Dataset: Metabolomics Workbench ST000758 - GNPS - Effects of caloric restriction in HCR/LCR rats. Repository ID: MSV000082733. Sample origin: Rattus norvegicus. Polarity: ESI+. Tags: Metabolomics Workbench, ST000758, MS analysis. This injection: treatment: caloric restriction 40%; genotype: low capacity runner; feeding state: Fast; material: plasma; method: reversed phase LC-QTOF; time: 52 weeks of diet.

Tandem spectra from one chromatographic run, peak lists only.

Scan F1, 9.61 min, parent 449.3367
strong (>30%): 59.0631 449.3412
medium (5-30%): 102.1272 407.3561
weak (<5%): 196.1040

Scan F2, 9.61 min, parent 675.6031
strong (>30%): 640.6205 675.6011
medium (5-30%): 279.2346 360.3493 397.3831 658.6380
weak (<5%): 95.0869 149.1340 243.2063 305.2443 345.2762 359.3013 369.3524 371.3708 385.3117 395.3628 399.3361 640.4412

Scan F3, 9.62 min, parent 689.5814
strong (>30%): 369.3510 689.5762
medium (5-30%): 321.2420
weak (<5%): 147.1157 161.1335 189.1632 205.1590 243.2119 273.2564 287.2724 301.2187 303.2347 319.2241 320.2287 370.3546 371.3599 687.3867

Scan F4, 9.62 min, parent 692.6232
strong (>30%): 397.3805 473.3959 529.4631
medium (5-30%): 161.0975 203.1078 259.1647 369.3521 371.3550 395.3647 545.4566 545.4827 675.5535 675.5982 675.6964
weak (<5%): 175.1472 381.3548 412.3620 675.6215

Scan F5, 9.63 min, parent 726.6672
strong (>30%): 691.6503 726.6628
medium (5-30%): 88.1135 481.4287
weak (<5%): 59.0628 313.2732 314.2755 369.3558 370.3526 398.3932 424.3862 439.3826 452.4198 453.3878 453.4113 509.4437 537.4940 551.5007

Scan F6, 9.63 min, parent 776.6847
strong (>30%): 776.6849
medium (5-30%): 88.1135 758.7316
weak (<5%): 184.0736 264.2678 369.3543 383.3718 502.4969 503.4114 741.6958 758.5352 758.7843 774.1799

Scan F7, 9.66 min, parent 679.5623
strong (>30%): 241.0859 297.1471 353.2103 567.4390 623.5009
medium (5-30%): 199.0754 255.1376 369.3505 384.3689 385.3720 397.3443 511.3757 662.6828
weak (<5%): 295.2256 311.2035 383.3671 577.3416

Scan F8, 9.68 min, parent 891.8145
strong (>30%): 618.5153 874.7487
medium (5-30%): 575.5002 576.5038 577.5131 578.5183 579.5325 580.5334 589.4807 590.4846 591.4936 592.4984 594.5161 600.5021 617.5103 856.7416
weak (<5%): 277.2161 572.4734

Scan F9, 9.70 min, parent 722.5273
strong (>30%): 369.3496 686.5482 722.5228
medium (5-30%): 59.0629 243.2149 317.2083 687.5734 687.6977 687.7347 704.7117 705.7311
weak (<5%): 60.0645 163.1504 318.2108 370.3622 397.3774 687.5364 705.5974

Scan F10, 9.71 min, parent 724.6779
strong (>30%): 689.6384
medium (5-30%): 59.0635 339.2876 367.3339 369.3510 425.3963 686.5517
weak (<5%): 313.2742 317.2092 383.3539 385.3446 397.3949 403.3530 664.5781 688.5444 689.6964 707.6583

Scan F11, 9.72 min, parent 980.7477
strong (>30%): 963.7234 980.7523
medium (5-30%): 291.2312 655.4915
weak (<5%): 347.2575

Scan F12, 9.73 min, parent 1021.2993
strong (>30%): 1021.3024
medium (5-30%): 369.3528 370.3565 963.6883 985.8268
weak (<5%): 59.0621 335.2209 655.4899 685.5912 689.5767 691.6041 692.6008 967.8254 977.4968 981.6622 985.7657 985.8618 1018.5723

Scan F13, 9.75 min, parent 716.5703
strong (>30%): 369.3489 716.5742
medium (5-30%): 147.1157 397.3845 398.3867 670.5497 675.5656
weak (<5%): 135.1145 161.1328 175.1475 243.2094 257.2208 287.2711 301.2139 319.2271 672.5754

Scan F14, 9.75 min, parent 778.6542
strong (>30%): 88.1135 743.6150
medium (5-30%): 221.0468 237.0396 473.3276 479.4046 481.4173 491.3410 505.4266 507.4384 521.4475 522.5195 535.4786 577.5210 761.6050 761.6351
weak (<5%): 507.3412 561.4852

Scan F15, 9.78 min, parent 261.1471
strong (>30%): 98.9759 140.0033 141.0091 158.9937 159.0364 159.9964
medium (5-30%): 55.0573 99.9781 116.9865 121.0961 141.0422 159.0125 159.0315 159.0561 177.0060 201.0331 201.0591 201.0972

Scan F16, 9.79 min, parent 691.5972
strong (>30%): 397.3822 691.5931
medium (5-30%): 277.2148 295.2266 369.3518 370.3516
weak (<5%): 135.1169 147.1187 161.1321 175.1496 179.1411 203.1813 285.2482 287.2758 305.2455 323.2590 371.3612 674.5093

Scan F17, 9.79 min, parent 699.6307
strong (>30%): 699.6357
medium (5-30%): 59.0643 369.3651 370.3625 382.3539 397.4024
weak (<5%): 88.1150 147.1168 161.1311 309.1599 331.1906 367.3319 369.3404 579.5238 601.4969 601.5125 664.6344 682.6269

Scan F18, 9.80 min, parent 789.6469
strong (>30%): 59.0640 100.1128 101.1212 184.0730 185.0742 360.1891 369.3471 369.3654 703.5431 727.5208
medium (5-30%): 88.1150 102.1295 359.1869 370.3582 371.3516 729.5055 729.6046 772.6826

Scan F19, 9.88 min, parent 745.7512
strong (>30%): 88.1136 369.3527 709.5394 745.7499
medium (5-30%): 184.0714 341.2100 397.3776 461.3478 687.5564 687.5720 709.5670
weak (<5%): 59.0612 185.0806 398.3812 687.5228 727.7277

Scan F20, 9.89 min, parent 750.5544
strong (>30%): 750.5547
medium (5-30%): 88.1127 715.6837 715.7066 733.6987
weak (<5%): 59.0634 163.0738 351.1830 369.3481 459.4582 530.4565 673.5671 690.3679 690.5657 715.6512 715.7634 732.5538 733.7439

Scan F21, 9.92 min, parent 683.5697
strong (>30%): 369.3505 370.3542
medium (5-30%): 297.2421 367.3353 368.3383 386.3495 666.5849
weak (<5%): 135.1169 147.1164 161.1317 175.1487 243.2095 279.2312 298.2476 385.3445 648.5787

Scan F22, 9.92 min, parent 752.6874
strong (>30%): 752.6866
medium (5-30%): 88.1136 717.6742
weak (<5%): 341.3046 367.3166 369.3510 425.3969 451.4149 479.4509 735.6895

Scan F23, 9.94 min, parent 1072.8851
strong (>30%): 369.3512 682.6088 1072.8719
medium (5-30%): 297.2437 367.3326 385.3452 391.2833 665.5734 665.5915
weak (<5%): 279.2275 445.3768 647.5673 897.7397 1019.8560 1055.8695

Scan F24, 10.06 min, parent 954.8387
strong (>30%): 954.8306
medium (5-30%): 102.1287 937.7459
weak (<5%): 369.3497 617.5845 629.5103 644.5427 660.5996 663.5594 847.5489 865.5679 877.5952 905.7592 907.6482 919.7991 919.8314

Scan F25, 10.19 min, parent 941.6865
strong (>30%): 941.6860
medium (5-30%): 88.1130 928.7460
weak (<5%): 367.1461 367.1673 575.5093 685.4163 924.7907 928.7089

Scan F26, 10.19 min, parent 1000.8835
strong (>30%): 965.8451 1000.8699
medium (5-30%): 369.3522 599.4958 663.6152 687.6240 701.5923 983.8567
weak (<5%): 261.2200 597.4837 615.4859 662.6117 683.5997 703.6001 881.7370 951.7324 983.8268 983.8885

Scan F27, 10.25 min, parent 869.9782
strong (>30%): 551.5063 782.5573 782.5770
medium (5-30%): 184.0761 313.2778 501.3956 535.4816 550.4909 575.5013 577.5074
weak (<5%): 88.1113

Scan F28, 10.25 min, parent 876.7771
strong (>30%): 876.7786
medium (5-30%): 576.5010 577.5063 578.5080 579.5125 601.5065 602.5099 603.5107 859.7516
weak (<5%): 575.4966 580.5233 581.5303 599.4975 600.5100 604.5294 605.5298 841.7423 858.7499

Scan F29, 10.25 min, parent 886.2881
strong (>30%): 581.8348 886.2916
medium (5-30%): 613.8895 877.7180
weak (<5%): 563.5046 564.5141 565.5076 580.8292 582.8383 589.5218 597.4888 599.4946 601.5097 612.8758 614.8997 621.4883 867.8275 868.7206

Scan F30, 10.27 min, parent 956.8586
strong (>30%): 956.8538
medium (5-30%): 102.1292 939.7599
weak (<5%): 60.0839 291.2326 619.6036 631.5353 652.5930 953.7374
